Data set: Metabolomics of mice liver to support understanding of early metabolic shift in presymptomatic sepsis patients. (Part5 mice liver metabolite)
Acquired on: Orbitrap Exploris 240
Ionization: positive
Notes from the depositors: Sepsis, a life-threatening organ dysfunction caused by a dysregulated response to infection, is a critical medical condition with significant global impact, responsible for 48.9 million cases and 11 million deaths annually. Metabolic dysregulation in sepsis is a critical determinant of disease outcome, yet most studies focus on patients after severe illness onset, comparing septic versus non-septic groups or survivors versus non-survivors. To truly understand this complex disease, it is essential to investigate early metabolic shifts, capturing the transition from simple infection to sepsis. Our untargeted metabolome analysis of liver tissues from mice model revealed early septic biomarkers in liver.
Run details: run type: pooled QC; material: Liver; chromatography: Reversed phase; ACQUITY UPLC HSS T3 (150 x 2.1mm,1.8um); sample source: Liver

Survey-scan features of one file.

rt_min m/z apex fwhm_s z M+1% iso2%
6.29 591.775 1.8e5 3 - - -
6.30 539.302 1.3e6 3 3 104 -
6.30 481.941 1.3e6 3 3 102 -
6.30 606.323 9.0e5 3 2 60 -
6.30 722.407 8.4e5 3 2 67 -
6.30 648.682 7.5e5 3 3 130 -
6.30 527.355 6.4e5 3 1 30 -
6.30 358.207 6.1e5 3 - - -
6.30 695.185 5.1e5 3 - - -
6.30 486.309 4.8e5 3 - - -
6.30 701.773 3.9e5 3 - - -
6.30 500.584 3.6e5 3 3 85 -
6.30 293.150 3.6e5 3 - - -
6.30 227.175 3.4e5 5 - - -
6.30 694.784 3.2e5 3 - - -
6.30 584.812 2.3e5 3 - - -
6.30 868.479 2.2e5 3 - - -
6.30 122.096 2.1e5 3 - - -
6.30 330.212 2.1e5 3 - - -
6.30 482.774 2.0e5 3 - - -
6.30 532.292 1.5e5 3 - - -
6.30 798.412 1.3e5 3 - - -
6.30 876.964 1.3e5 3 - - -
6.30 877.217 1.2e5 4 - - -
6.32 324.189 1.2e6 3 - - -
6.32 534.262 1.1e6 3 2 57 -
6.32 213.160 9.5e5 3 - - -
6.32 441.788 8.7e5 4 2 57 -
6.32 337.203 6.2e5 3 - - -
6.32 554.647 4.5e5 2 3 66 -
6.32 566.336 3.3e5 3 - - -
6.32 386.246 3.1e5 3 - - -
6.32 808.951 3.1e5 3 - - -
6.32 505.620 3.1e5 3 3 82 -
6.32 185.165 2.9e5 3 - - -
6.32 389.235 2.8e5 3 - - -
6.32 881.244 2.6e5 3 - - -
6.32 294.861 2.3e5 3 - - -
6.32 629.674 2.2e5 3 3 159 -
6.32 371.193 2.0e5 3 - - -
6.32 196.170 1.2e5 136 - - -
6.33 500.356 1.2e6 3 - - -
6.33 308.161 1.2e6 3 - - -
6.33 72.081 7.4e5 3 - - -
6.33 704.997 6.8e5 3 - - -
6.33 704.796 6.4e5 3 - - -
6.33 546.966 6.3e5 3 3 96 -
6.33 642.317 6.1e5 3 2 62 -
6.33 289.116 5.7e5 3 - - -
6.33 239.137 4.9e5 3 - - -
6.33 705.197 4.8e5 3 - - -
6.33 880.993 4.3e5 3 - - -
6.33 330.142 3.6e5 3 - - -
6.33 673.039 3.5e5 3 3 113 -
6.33 250.681 3.1e5 3 - - -
6.33 132.102 3.1e5 3 - - -
6.33 592.842 2.8e5 3 - - -
6.33 169.086 2.7e5 4 - - -
6.33 704.595 2.7e5 3 - - -
6.33 452.237 2.6e5 3 - - -
6.33 834.426 2.6e5 3 2 86 -
6.33 300.192 2.3e5 5 - - -
6.33 331.095 2.3e5 3 - - -
6.33 587.498 2.3e5 3 3 92 -
6.33 587.329 2.0e5 5 2 103 -
6.34 259.105 1.3e6 3 - - -
6.34 120.081 1.1e6 3 - - -
6.34 612.845 8.1e5 3 2 52 -
6.34 295.165 8.0e5 3 - - -
6.34 750.883 6.5e5 3 2 76 -
6.34 409.208 5.7e5 3 - - -
6.34 235.670 5.4e5 3 - - -
6.34 470.334 4.3e5 3 - - -
6.34 353.722 4.2e5 3 2 35 -
6.34 468.288 3.5e5 3 - - -
6.34 392.182 3.5e5 3 - - -
6.34 183.102 3.3e5 5 - - -
6.34 501.256 1.7e5 4 - - -
6.34 199.144 1.5e5 5 - - -
6.35 292.129 6.1e5 2 - - -
6.35 458.309 4.0e5 3 - - -
6.35 439.923 3.9e5 3 - - -
6.35 694.905 3.1e5 3 - - -
6.35 360.202 3.1e5 3 - - -
6.35 670.369 2.2e5 3 - - -
6.35 837.956 1.7e5 3 - - -
6.35 483.738 1.5e5 3 - - -
6.35 838.210 1.4e5 3 - - -
6.35 685.365 1.4e5 3 - - -
6.36 436.237 1.4e6 3 2 39 -
6.36 441.264 1.3e6 3 2 42 -
6.36 696.373 7.6e5 3 3 115 -
6.36 467.734 7.3e5 3 2 41 -
6.36 678.339 7.1e5 3 2 75 -
6.36 452.255 7.0e5 3 2 46 -
6.36 659.383 6.9e5 3 1 37 -
6.36 573.813 6.4e5 3 2 67 -
6.36 464.196 6.1e5 3 - - -
6.36 726.895 4.6e5 3 2 86 -
6.36 731.394 3.5e5 3 3 135 -
